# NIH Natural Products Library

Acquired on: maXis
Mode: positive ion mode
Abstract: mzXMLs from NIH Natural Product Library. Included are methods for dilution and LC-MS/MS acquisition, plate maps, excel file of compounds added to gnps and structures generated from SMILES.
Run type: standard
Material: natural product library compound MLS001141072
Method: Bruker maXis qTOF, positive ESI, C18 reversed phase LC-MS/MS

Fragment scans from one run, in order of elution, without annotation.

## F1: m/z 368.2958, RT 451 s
325.3374, 100 / 185.0164, 87 / 201.0065, 81 / 184.8864, 67 / 325.3087, 56 / 291.3038, 50 / 340.9868, 33 / 109.0361, 29 / 366.1777, 19 / 324.3330, 17.

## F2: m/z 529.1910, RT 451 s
292.8924, 100 / 346.8048, 98 / 184.0350, 81 / 381.3025, 77 / 460.1545, 77 / 287.0731, 75 / 527.3565, 74 / 107.9643, 70 / 225.0770, 68 / 113.9685, 67 / 190.1191, 67 / 459.3266, 67 / 133.0683, 65 / 253.0760, 63 / 483.3235, 63 / 526.3657, 63 / 511.4136, 61 / 526.2561, 61 / 527.2930, 61 / 386.1761, 58 / 158.9669, 56 / 482.3963, 56 / 181.0421, 54 / 310.3851, 49 / 526.2880, 47 / 441.3138, 40 / 527.4484, 33 / 283.0406, 28.

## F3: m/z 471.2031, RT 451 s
129.1485, 100 / 220.9959, 98 / 469.3883, 98 / 252.8670, 95 / 186.8891, 93 / 116.0515, 85 / 182.8973, 83 / 184.9000, 83 / 307.3664, 83 / 107.9643, 80 / 174.8219, 76 / 242.0503, 76 / 469.3322, 71 / 172.1124, 59 / 446.0217, 29 / 373.3864, 12.

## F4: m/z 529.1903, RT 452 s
195.0127, 100 / 525.2827, 100 / 181.1193, 90 / 175.0343, 88 / 347.8600, 86 / 510.9939, 86 / 133.0909, 82 / 247.1984, 82 / 262.1635, 78 / 525.8439, 76 / 524.4118, 73 / 527.3786, 71 / 342.2625, 69 / 514.2113, 69 / 293.1881, 67 / 391.3237, 65 / 208.9502, 63 / 204.9531, 61 / 287.1229, 61 / 487.3167, 61 / 187.9841, 55 / 371.2329, 51 / 453.3687, 49 / 105.0719, 47 / 486.3988, 45 / 442.9993, 43 / 261.1301, 41 / 385.9561, 39.

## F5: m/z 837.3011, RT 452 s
226.9554, 100 / 348.7812, 89 / 835.5219, 87 / 130.1635, 84 / 175.1259, 82 / 213.0788, 79 / 397.1685, 79 / 202.9975, 74 / 291.8741, 74 / 407.2914, 73 / 246.9482, 71 / 372.1577, 71 / 346.7880, 69 / 352.9343, 69 / 199.0693, 68 / 187.0765, 66 / 287.0993, 66 / 158.9615, 64 / 191.0281, 64 / 307.8997, 64 / 343.0067, 64 / 425.1240, 64 / 491.1952, 63 / 305.0878, 61 / 362.9276, 61 / 430.5004, 61 / 513.7465, 61 / 218.1640, 60.

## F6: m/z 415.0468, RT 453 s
116.0532, 100 / 172.1096, 47 / 413.3239, 44 / 130.0477, 31 / 283.2610, 29 / 242.8523, 28 / 204.0822, 27 / 373.1221, 27 / 107.9661, 25 / 198.9289, 25 / 210.0882, 25 / 286.1289, 24 / 184.8887, 23 / 315.1821, 23 / 373.1567, 23 / 184.8644, 19 / 324.2462, 12.

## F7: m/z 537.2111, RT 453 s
369.1931, 100 / 164.0684, 87 / 239.0863, 79 / 282.2772, 74 / 534.8556, 72 / 362.1624, 68 / 504.8490, 68 / 165.0642, 66 / 193.0620, 66 / 369.0697, 66 / 318.2321, 61 / 512.2999, 61 / 423.1978, 58 / 488.1390, 57 / 513.5981, 57 / 107.9621, 55 / 535.3367, 55 / 226.8927, 53 / 119.0510, 51 / 297.1035, 51 / 139.0716, 50 / 168.0412, 50 / 495.2489, 47 / 131.0849, 46 / 295.9724, 43 / 421.2306, 42 / 534.5058, 42 / 469.0728, 41.

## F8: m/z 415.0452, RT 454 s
116.0531, 100 / 172.1151, 71 / 156.9504, 37 / 274.0451, 35 / 186.8916, 34 / 189.0719, 34 / 118.0498, 33 / 182.0931, 33 / 250.1710, 33 / 372.1695, 33 / 360.1577, 32 / 413.3266, 31 / 170.9667, 30 / 275.0344, 27 / 349.1718, 26 / 142.9333, 23 / 282.2739, 23 / 350.2848, 19 / 170.9953, 18.

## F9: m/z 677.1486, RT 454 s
340.2919, 100 / 179.1294, 74 / 675.4957, 68 / 264.9296, 59 / 276.0851, 59 / 185.8889, 56 / 200.8566, 56 / 129.9882, 55 / 242.9301, 55 / 525.7257, 55 / 674.2455, 55 / 472.0692, 52 / 674.3850, 52 / 216.9195, 50 / 312.3408, 50 / 673.9199, 49 / 231.1427, 48 / 265.9575, 48 / 302.2094, 48 / 537.3979, 48 / 542.1994, 48 / 673.4498, 48 / 158.9616, 45 / 252.8787, 45 / 392.2025, 45 / 139.0716, 44 / 449.0230, 43 / 206.9785, 41.

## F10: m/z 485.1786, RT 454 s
255.7772, 100 / 323.8953, 89 / 405.2858, 79 / 429.3452, 75 / 235.8322, 72 / 439.3459, 69 / 145.9688, 62 / 366.7829, 62 / 228.9932, 59 / 318.0510, 57 / 260.1471, 52 / 482.3605, 34.

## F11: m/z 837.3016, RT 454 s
226.9531, 100 / 147.0674, 69 / 834.5963, 67 / 733.4838, 61 / 835.5505, 60 / 193.9609, 55 / 592.3555, 55 / 628.4299, 55 / 316.3354, 54 / 377.1121, 52 / 158.9616, 51 / 480.1904, 51 / 557.0185, 51 / 776.4418, 51 / 401.7435, 49 / 209.0798, 48 / 212.2314, 48 / 245.0722, 47 / 833.5582, 47 / 165.9348, 46 / 123.0406, 45 / 203.1054, 45 / 301.2138, 45 / 310.1567, 45 / 835.5048, 45 / 327.2279, 43 / 702.4210, 43 / 323.1650, 42.

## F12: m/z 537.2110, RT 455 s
535.3096, 100 / 139.0717, 57 / 158.0997, 55 / 147.1230, 50 / 111.0383, 49 / 230.9311, 49 / 533.4898, 49 / 213.0725, 48 / 118.9772, 47 / 121.0661, 47 / 134.0181, 47 / 250.8831, 47 / 149.0619, 46 / 167.0645, 46 / 371.1611, 46 / 328.1794, 45 / 185.0758, 44 / 211.0647, 44 / 168.9792, 43 / 273.1235, 43 / 369.2078, 43 / 479.2535, 43 / 529.4016, 43 / 120.0870, 42 / 265.0691, 41 / 302.1266, 41 / 506.8325, 40 / 535.3721, 39.

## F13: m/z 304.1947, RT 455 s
212.2385, 100 / 213.2564, 39 / 141.9594, 28 / 248.1385, 28.

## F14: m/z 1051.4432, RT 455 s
537.3980, 100 / 538.3973, 57 / 539.3981, 28 / 535.3210, 18 / 354.8893, 15 / 369.0471, 15 / 587.1793, 14 / 440.1518, 13 / 705.7857, 13 / 603.4129, 11 / 666.4750, 11 / 388.1770, 11 / 537.4646, 11 / 743.4254, 11 / 129.9549, 11 / 506.1919, 11 / 540.3985, 11 / 406.8182, 10 / 419.9901, 10 / 318.0655, 10 / 455.8818, 10 / 301.2032, 10 / 535.6480, 10 / 437.8874, 9 / 158.9617, 9 / 400.8069, 9 / 655.6367, 9 / 741.6627, 9.

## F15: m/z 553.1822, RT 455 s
551.4047, 100 / 550.6189, 76 / 551.6262, 53 / 551.3505, 47 / 105.0353, 35 / 127.0759, 35 / 298.3463, 31 / 134.9991, 31 / 228.0847, 31 / 117.0701, 29 / 235.1300, 29 / 223.8750, 28 / 275.1007, 28 / 135.0777, 27 / 146.9083, 26 / 435.2591, 26 / 162.0937, 25 / 314.1940, 24 / 380.2147, 24 / 434.2963, 24 / 478.1300, 24 / 304.1539, 24 / 360.2109, 24 / 388.2907, 24 / 469.0559, 24 / 551.4711, 24 / 129.9867, 23 / 263.1413, 22.

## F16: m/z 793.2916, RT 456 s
709.3686, 100 / 671.7986, 66 / 711.3854, 66 / 710.4306, 60 / 751.4841, 59 / 277.1844, 57 / 391.8797, 57 / 158.9609, 55 / 199.1117, 54 / 251.0534, 54 / 742.1723, 52 / 279.0848, 51 / 538.2815, 51 / 226.9559, 49 / 302.2166, 49 / 205.0817, 48 / 617.6796, 48 / 690.1479, 48 / 712.3823, 48 / 291.1100, 47 / 446.2820, 46 / 474.4856, 46 / 329.2006, 45 / 431.1951, 45 / 610.2820, 45 / 124.8955, 44 / 491.7734, 44 / 710.3837, 44.

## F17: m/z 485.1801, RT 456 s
265.0724, 100 / 129.9867, 89 / 483.3362, 80 / 145.0111, 73 / 204.9677, 66 / 341.2328, 61 / 482.2341, 59 / 333.0832, 55 / 285.0732, 45 / 389.2640, 45 / 250.8768, 30 / 411.0725, 9.

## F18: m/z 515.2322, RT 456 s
234.1087, 100 / 477.2122, 100 / 329.2475, 98 / 363.7629, 98 / 477.3687, 93 / 143.0128, 91 / 169.1604, 85 / 385.1556, 85 / 172.1191, 82 / 115.0235, 80 / 323.3084, 78 / 427.8045, 76 / 513.3840, 76 / 184.8907, 74 / 111.1201, 69 / 347.1778, 69 / 200.8596, 67 / 215.7867, 67 / 311.1182, 67 / 226.9469, 65 / 426.7883, 65 / 260.1505, 63 / 121.0311, 57 / 189.0939, 54 / 513.3279, 52 / 207.8467, 43 / 358.2003, 9 / 366.9433, 9.

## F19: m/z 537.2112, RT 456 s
195.0607, 100 / 165.0508, 98 / 365.1909, 94 / 478.3138, 72 / 535.3185, 70 / 200.9465, 67 / 178.0569, 66 / 175.1106, 63 / 443.8867, 63 / 167.0777, 62 / 491.2493, 62 / 292.2475, 61 / 169.0949, 59 / 214.0779, 59 / 309.1365, 59 / 137.0552, 57 / 139.0758, 56 / 150.0873, 55 / 168.0742, 55 / 175.0341, 55 / 193.0435, 55 / 213.0637, 55 / 477.3347, 55 / 156.9898, 54 / 213.0815, 54 / 105.0736, 52 / 149.0941, 52 / 153.0596, 52.

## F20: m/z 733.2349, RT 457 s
233.0943, 100 / 279.0838, 83 / 730.5268, 81 / 674.4584, 78 / 297.0962, 61 / 731.4726, 59 / 730.4766, 58 / 251.0956, 58 / 244.0784, 57 / 673.4503, 57 / 621.3577, 54 / 194.0877, 49 / 254.1631, 48 / 361.2300, 48 / 239.1194, 47 / 246.0975, 46 / 561.3376, 46 / 449.2128, 44 / 563.3353, 44 / 281.8116, 43 / 671.9969, 43 / 239.0953, 43 / 266.1287, 43 / 187.9645, 42 / 731.5148, 42 / 120.9912, 41 / 389.1720, 41 / 672.4460, 41.

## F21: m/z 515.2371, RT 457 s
169.0923, 100 / 143.0155, 83 / 513.6189, 78 / 211.0551, 77 / 336.7789, 77 / 145.0080, 75 / 151.9312, 75 / 158.9585, 69 / 167.0719, 67 / 115.0132, 64 / 161.0279, 64 / 226.9699, 64 / 381.2999, 64 / 267.0191, 62 / 368.1170, 62 / 135.0355, 61 / 244.7972, 61 / 478.7811, 59 / 144.0151, 55 / 350.1867, 55 / 513.4385, 55 / 121.0634, 53 / 174.8657, 52 / 329.2208, 50 / 239.2302, 41 / 208.8777, 39 / 473.3051, 22.

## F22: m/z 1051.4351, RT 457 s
537.3892, 100 / 538.3955, 25 / 539.3917, 11 / 540.3973, 7 / 381.2984, 4 / 226.9489, 4 / 537.6006, 4 / 269.8593, 3 / 908.9288, 3 / 508.2562, 3 / 528.6976, 3 / 535.3221, 3 / 165.9214, 3 / 174.9342, 3 / 337.8755, 3 / 396.9573, 3 / 485.5508, 3 / 691.4214, 3 / 369.2120, 3 / 541.4211, 3 / 984.6266, 3 / 437.8688, 3 / 373.1980, 3 / 668.4210, 3 / 329.2064, 3 / 329.2461, 3 / 464.2557, 3 / 533.7542, 3.

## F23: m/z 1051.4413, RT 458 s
537.3914, 100 / 538.3959, 43 / 539.3890, 13 / 536.3875, 3 / 153.1236, 2 / 535.3940, 2 / 265.9639, 2 / 504.5073, 2 / 369.1907, 2 / 226.2448, 2 / 242.8889, 2 / 357.6828, 2 / 370.2240, 2 / 383.4566, 2 / 407.7482, 2 / 538.2993, 2 / 540.4562, 2 / 560.3942, 2 / 842.5666, 2 / 185.8801, 2 / 309.3009, 2 / 530.3339, 2 / 375.9328, 2 / 510.7135, 2 / 520.3208, 2 / 688.4466, 2 / 717.9964, 2.

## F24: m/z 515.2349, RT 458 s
143.0151, 100 / 153.0398, 31 / 221.1279, 29 / 381.2927, 28 / 152.1719, 25 / 513.2896, 25 / 144.0127, 21 / 283.2434, 20 / 512.3025, 20 / 161.0228, 19 / 213.0927, 19 / 225.1056, 19 / 272.2513, 19 / 513.4474, 19 / 221.0391, 19 / 512.5052, 19 / 435.3651, 18 / 500.3494, 18 / 513.4069, 18 / 133.0331, 18 / 134.0935, 18 / 336.2311, 17 / 290.7929, 16 / 392.8438, 16 / 499.4060, 15 / 160.1098, 14 / 372.1720, 14 / 404.1992, 12.

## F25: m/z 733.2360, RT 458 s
731.4741, 100 / 730.5302, 83 / 205.0854, 79 / 387.1563, 65 / 234.0854, 63 / 558.2927, 61 / 731.5149, 60 / 279.0863, 60 / 297.0886, 55 / 673.4589, 53 / 729.4688, 53 / 217.0843, 50 / 193.8712, 49 / 561.3226, 48 / 137.0552, 46 / 165.0917, 46 / 256.0851, 45 / 398.9305, 45 / 207.1009, 43 / 239.0885, 42 / 242.8548, 41 / 335.1517, 41 / 215.0700, 41 / 255.0924, 41 / 230.9391, 40 / 699.9887, 40 / 118.9680, 39 / 154.0535, 39.

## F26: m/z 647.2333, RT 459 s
644.4044, 100 / 347.1756, 99 / 147.1110, 95 / 291.1197, 87 / 235.0469, 82 / 329.1774, 78 / 645.5161, 72 / 645.4675, 68 / 119.0614, 66 / 163.1208, 65 / 168.1412, 65 / 165.0534, 64 / 256.2348, 61 / 360.1465, 61 / 119.0918, 59 / 298.1840, 59 / 586.3907, 59 / 135.0771, 58 / 283.1530, 58 / 362.2747, 57 / 459.3028, 56 / 235.1289, 55 / 158.9685, 52 / 421.8379, 52 / 481.2752, 52 / 486.2614, 52 / 145.0919, 51 / 261.0972, 51.

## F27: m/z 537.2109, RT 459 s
369.2065, 100 / 535.3204, 86 / 421.2505, 69 / 423.1953, 55 / 148.9729, 46 / 165.0512, 44 / 277.2534, 44 / 390.4657, 42 / 123.0427, 38 / 425.1403, 38 / 213.0743, 37 / 534.3240, 37 / 166.0910, 35 / 193.0553, 35 / 195.0765, 35 / 495.2572, 35 / 111.1261, 34 / 190.8658, 34 / 249.1423, 34 / 318.8000, 34 / 226.1346, 33 / 173.0788, 33 / 194.0438, 33 / 197.9195, 33 / 210.9631, 33 / 236.1285, 33 / 294.1396, 33 / 308.7874, 33.

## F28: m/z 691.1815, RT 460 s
396.2566, 100 / 117.0807, 78 / 162.0553, 78 / 333.1297, 73 / 383.9254, 72 / 133.0977, 70 / 664.4713, 69 / 184.8838, 67 / 655.8443, 67 / 231.1484, 64 / 687.4521, 64 / 356.3900, 61 / 506.3297, 61 / 447.2908, 59 / 223.0921, 58 / 226.9494, 58 / 330.2516, 58 / 517.3209, 58 / 382.2308, 56 / 447.3329, 56 / 448.2890, 56 / 615.9927, 56 / 144.9269, 53 / 563.3786, 53 / 248.1631, 52 / 381.2820, 52 / 589.6694, 52 / 537.3795, 48.

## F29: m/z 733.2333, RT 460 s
730.5209, 100 / 233.0816, 55 / 239.0929, 55 / 498.2881, 52 / 280.0892, 49 / 279.0829, 48 / 618.3980, 47 / 562.3365, 45 / 161.1015, 45 / 247.0888, 42 / 675.4908, 41 / 509.2360, 38 / 149.9267, 37 / 618.0395, 37 / 412.1660, 36 / 174.2271, 35 / 223.1248, 35 / 205.0800, 34 / 261.0663, 34 / 223.0594, 33 / 124.9509, 32 / 187.0764, 32 / 190.9428, 32 / 158.9639, 31 / 159.0794, 30 / 227.0874, 30 / 648.8545, 30 / 700.0115, 30.

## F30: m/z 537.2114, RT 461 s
456.1751, 100 / 535.3328, 98 / 369.2090, 97 / 121.0627, 91 / 117.0658, 79 / 142.9381, 75 / 530.5380, 74 / 103.0700, 71 / 175.0745, 71 / 303.9838, 71 / 376.0889, 68 / 119.0491, 66 / 155.0637, 65 / 286.1294, 65 / 184.8891, 63 / 211.0213, 63 / 303.1411, 62 / 129.9912, 59 / 202.8759, 59 / 124.0473, 57 / 161.0665, 57 / 371.1569, 57 / 534.6627, 57 / 378.0716, 54 / 423.1929, 54 / 530.9919, 53 / 374.2192, 51 / 486.1232, 51.

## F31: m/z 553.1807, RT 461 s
550.6212, 100 / 551.4105, 47 / 551.6264, 47 / 191.1577, 33 / 304.1539, 31 / 234.1513, 30 / 178.1294, 29 / 190.1546, 29 / 381.2089, 28 / 388.3260, 26 / 369.1952, 26 / 551.1019, 26 / 153.0528, 25 / 188.1263, 25 / 519.3384, 23 / 159.0772, 23 / 226.9589, 23 / 254.9346, 23 / 313.1753, 22 / 491.3284, 22 / 246.1392, 22 / 288.1496, 22 / 299.3463, 21 / 550.3499, 20 / 551.3402, 20 / 311.2937, 19 / 230.1182, 19 / 298.3421, 19.

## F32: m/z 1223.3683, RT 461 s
577.3343, 100 / 579.3303, 51 / 578.3361, 40 / 709.3755, 33 / 409.1421, 27 / 411.1475, 21 / 580.3351, 21 / 710.3698, 18 / 240.9551, 14 / 410.1430, 13 / 711.3752, 9 / 412.1411, 7 / 242.9535, 6 / 537.4000, 6 / 579.4449, 6 / 581.3175, 6 / 201.8623, 6 / 370.1950, 5 / 592.8114, 5 / 200.9527, 5 / 393.7021, 5 / 576.3683, 5 / 243.9489, 5 / 569.6602, 5 / 132.9832, 5 / 712.1824, 5 / 457.3704, 5 / 577.2097, 5.

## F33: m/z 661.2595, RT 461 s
227.2048, 100 / 292.1467, 98 / 311.9578, 95 / 484.1241, 93 / 327.1058, 80 / 252.8796, 78 / 607.4336, 78 / 338.1295, 76 / 148.9538, 71 / 333.2430, 71 / 184.8891, 69 / 601.4183, 69 / 308.1762, 68 / 259.1627, 66 / 550.3779, 66 / 604.6456, 66 / 658.3507, 63 / 142.0472, 61 / 375.3405, 61 / 208.9736, 59 / 404.2210, 59 / 624.8133, 59 / 306.8988, 58 / 381.3061, 58 / 320.8687, 56 / 597.4630, 56 / 654.9692, 54 / 264.9233, 53.

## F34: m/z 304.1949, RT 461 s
212.2350, 100 / 227.1898, 51 / 154.1950, 48 / 213.2390, 41 / 262.1189, 37 / 162.9284, 35 / 181.0553, 31.

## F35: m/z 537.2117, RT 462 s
535.3232, 100 / 336.0099, 65 / 530.4915, 57 / 175.9364, 56 / 211.0570, 56 / 448.2134, 56 / 464.9263, 56 / 309.1444, 55 / 165.0488, 54 / 370.1907, 52 / 151.0720, 51 / 166.0578, 51 / 260.0795, 51 / 278.1856, 49 / 162.8139, 47 / 352.8335, 46 / 527.8451, 45 / 372.3038, 44 / 156.0714, 43 / 245.0534, 42 / 267.0134, 42 / 259.1175, 41 / 308.3820, 40 / 313.0340, 40 / 287.9330, 38 / 372.2039, 38 / 184.8839, 37 / 379.4539, 37.

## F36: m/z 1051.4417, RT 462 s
537.3934, 100 / 538.3972, 40 / 539.3940, 12 / 540.3994, 4.

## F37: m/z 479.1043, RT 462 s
477.3073, 100 / 366.2722, 92 / 215.0211, 91 / 172.1110, 87 / 237.0533, 87 / 184.8861, 85 / 397.4226, 74 / 204.1277, 72 / 331.2617, 64 / 438.9328, 64 / 413.2621, 60 / 415.2227, 55 / 121.0966, 53 / 244.0823, 49 / 477.3464, 49 / 286.7758, 47 / 476.2946, 43 / 322.2567, 17.

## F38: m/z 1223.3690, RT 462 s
577.3323, 100 / 579.3303, 57 / 240.9577, 27 / 578.3367, 26 / 709.3772, 20 / 409.1431, 19 / 710.3835, 19 / 580.3387, 14 / 711.3763, 13 / 411.1425, 10 / 242.9569, 8 / 712.3799, 8 / 410.1488, 6 / 582.3127, 4 / 541.5413, 3 / 424.0292, 3 / 632.8530, 3 / 577.2292, 3 / 462.8173, 3 / 431.1078, 3 / 569.0373, 3 / 243.9517, 3 / 430.9251, 3 / 241.9538, 3 / 368.8746, 3 / 134.9943, 3 / 265.9671, 3 / 397.2599, 3.

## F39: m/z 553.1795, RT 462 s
551.3520, 100 / 550.6250, 86 / 439.2289, 48 / 252.0822, 42 / 551.6349, 42 / 223.0892, 42 / 181.9453, 34 / 205.0843, 33 / 313.1749, 31 / 360.6526, 31 / 400.4399, 30 / 381.2045, 28 / 491.3366, 28 / 491.4998, 28 / 492.3386, 27 / 550.3409, 26 / 149.0921, 26 / 167.0673, 26 / 163.0756, 25 / 191.9370, 25 / 210.0738, 25 / 225.1302, 25 / 313.1502, 25 / 156.0441, 25 / 218.1641, 25 / 545.4017, 25 / 185.0850, 24 / 383.4072, 24.

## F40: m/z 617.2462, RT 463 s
240.9559, 100 / 577.3365, 69 / 211.0992, 64 / 551.3482, 59 / 335.2195, 56 / 153.0502, 52 / 409.1395, 52 / 168.9376, 51 / 242.9641, 49 / 250.1425, 45 / 364.2181, 41 / 155.0214, 38 / 579.3352, 38 / 405.9590, 36 / 196.9576, 34 / 421.2613, 34 / 615.4746, 34 / 175.0710, 33 / 225.0795, 33 / 310.1987, 33 / 569.1085, 33 / 596.1105, 33 / 160.0902, 32 / 422.1460, 32 / 431.3517, 32 / 497.8122, 32 / 505.9764, 32 / 102.9167, 31.

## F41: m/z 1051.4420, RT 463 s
537.3943, 100 / 538.3973, 32 / 539.3948, 12.

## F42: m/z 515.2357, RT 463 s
143.0164, 100 / 115.0229, 46 / 161.0281, 33 / 144.0190, 28 / 208.9933, 21 / 267.1010, 19 / 509.8112, 19 / 263.1925, 19 / 138.9776, 18 / 513.3852, 18 / 145.0098, 18 / 116.0214, 17 / 158.9665, 17 / 105.0453, 17 / 109.0650, 17 / 104.9984, 17 / 274.8065, 17 / 226.9585, 16 / 359.2477, 16 / 283.2580, 15 / 315.2210, 15 / 299.1617, 14 / 129.9819, 14 / 149.9438, 14 / 254.0895, 14 / 262.8698, 11 / 275.0144, 11 / 133.0330, 11.

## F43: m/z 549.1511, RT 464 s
433.2444, 100 / 225.0699, 90 / 437.2107, 90 / 179.0679, 84 / 491.3301, 82 / 161.0578, 80 / 489.3320, 79 / 133.0620, 74 / 377.1998, 67 / 492.3427, 60 / 207.0680, 58 / 199.0945, 56 / 105.0698, 50 / 189.0522, 49 / 337.1999, 49 / 191.1354, 48 / 546.5036, 47 / 236.0919, 46 / 345.1627, 46 / 439.1870, 46 / 152.0790, 45 / 335.0761, 45 / 135.0035, 44 / 130.1635, 43 / 206.1316, 43 / 239.1815, 43 / 256.2260, 43 / 380.2141, 43.

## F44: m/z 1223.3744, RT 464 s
577.3335, 100 / 579.3333, 49 / 578.3360, 25 / 709.3782, 23 / 409.1468, 21 / 580.3304, 15 / 411.1470, 14 / 711.3775, 13 / 710.3900, 9 / 240.9566, 6 / 712.3788, 5 / 581.3290, 5 / 242.9556, 5 / 579.3922, 4 / 412.1451, 4 / 410.1411, 4 / 537.3801, 3 / 241.9621, 3 / 579.8776, 3 / 712.0112, 3 / 582.3387, 3 / 242.0404, 2 / 368.8591, 2 / 408.7507, 2 / 538.3895, 2 / 339.7998, 2 / 398.9475, 2 / 571.9035, 2.

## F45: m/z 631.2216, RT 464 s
187.0747, 100 / 251.0939, 70 / 572.4045, 65 / 629.4246, 55 / 223.1427, 51 / 293.1779, 48 / 357.1570, 48 / 570.3984, 44 / 269.1019, 43 / 288.1119, 43 / 323.1862, 43 / 357.0480, 43 / 521.3034, 43 / 227.1024, 42 / 467.3196, 42 / 139.1278, 41 / 290.1425, 40 / 576.6206, 40 / 139.0808, 39 / 148.1094, 39 / 224.1517, 39 / 239.1415, 39 / 586.4383, 39 / 263.0860, 38 / 575.3610, 38 / 209.0825, 37 / 217.1480, 37 / 357.2849, 37.

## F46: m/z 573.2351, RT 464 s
240.9551, 100 / 488.2969, 82 / 358.8329, 76 / 404.0803, 72 / 180.1029, 61 / 461.2982, 59 / 312.2913, 58 / 331.2254, 57 / 411.0920, 57 / 543.3582, 57 / 375.1895, 56 / 571.4467, 56 / 222.9524, 53 / 370.2212, 53 / 444.2947, 53 / 536.2184, 52 / 135.0821, 51 / 186.9485, 51 / 343.4270, 51 / 563.3586, 51 / 226.9615, 49 / 287.1330, 49 / 331.1493, 49 / 482.9547, 49 / 196.9464, 48 / 167.9869, 47 / 510.7329, 46 / 416.9236, 44.

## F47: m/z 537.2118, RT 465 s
369.2045, 100 / 497.2704, 53 / 428.0962, 49 / 517.1808, 45 / 529.5519, 45 / 417.2773, 42 / 535.6564, 40 / 341.4235, 39 / 232.9920, 38 / 331.0436, 38 / 504.7861, 38 / 370.2057, 38 / 396.9029, 38 / 480.2293, 38 / 521.3898, 37 / 151.0377, 35 / 282.2703, 35 / 405.4097, 35 / 138.0874, 33 / 339.1581, 33 / 281.0945, 32 / 479.8761, 32 / 534.6895, 32 / 445.0880, 32 / 472.7870, 32 / 477.3550, 32 / 147.0625, 31 / 330.9611, 31.

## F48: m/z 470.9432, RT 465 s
172.1152, 100 / 116.0512, 29 / 174.1101, 18 / 286.0225, 14 / 142.0707, 9 / 129.9850, 9 / 182.0446, 8 / 114.0383, 8 / 307.1075, 8 / 276.1742, 8 / 117.0661, 8 / 153.0770, 8 / 234.0383, 8 / 117.0532, 7 / 173.1136, 7 / 170.0933, 7 / 268.0290, 7 / 184.8184, 6 / 186.0978, 6 / 384.8074, 6 / 130.8821, 6 / 149.1285, 6 / 227.0815, 6 / 289.0347, 6 / 237.2340, 6 / 323.1254, 6 / 171.7952, 6 / 180.9453, 6.

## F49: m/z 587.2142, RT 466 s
504.7682, 100 / 230.0846, 98 / 234.2362, 96 / 268.2213, 96 / 584.3768, 96 / 257.2434, 94 / 309.3509, 92 / 570.8475, 92 / 199.1395, 88 / 519.2698, 88 / 129.9819, 86 / 521.2762, 86 / 245.9827, 82 / 404.1964, 82 / 501.3799, 82 / 585.3568, 80 / 128.9493, 76 / 252.2813, 76 / 151.9809, 74 / 369.1536, 74 / 479.2617, 72 / 487.2904, 72 / 253.1862, 70 / 585.5157, 68 / 345.2404, 66 / 218.7465, 64 / 319.1983, 64 / 387.3377, 64.

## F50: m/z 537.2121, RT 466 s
369.2076, 100 / 472.8168, 39 / 445.0876, 35 / 145.0131, 34 / 370.2033, 34 / 465.5611, 34 / 306.9712, 33 / 430.8635, 32 / 135.1214, 32 / 521.3712, 31 / 242.9359, 30 / 298.7829, 30 / 480.6651, 30 / 132.9737, 29 / 345.1736, 29 / 352.9340, 29 / 535.3519, 29 / 533.8333, 28 / 195.1432, 27 / 378.2409, 27 / 449.5243, 27 / 410.2124, 27 / 426.8120, 27 / 281.1609, 26 / 381.1497, 26 / 413.1766, 26 / 449.1826, 26 / 531.2612, 26.

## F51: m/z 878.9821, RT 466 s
471.1035, 100 / 172.1147, 54 / 473.1017, 54 / 472.1055, 22 / 116.0523, 14 / 474.1039, 11 / 286.0324, 6 / 173.1185, 6 / 475.0974, 5 / 128.1422, 5 / 268.0231, 4 / 288.0329, 4 / 174.1112, 3.
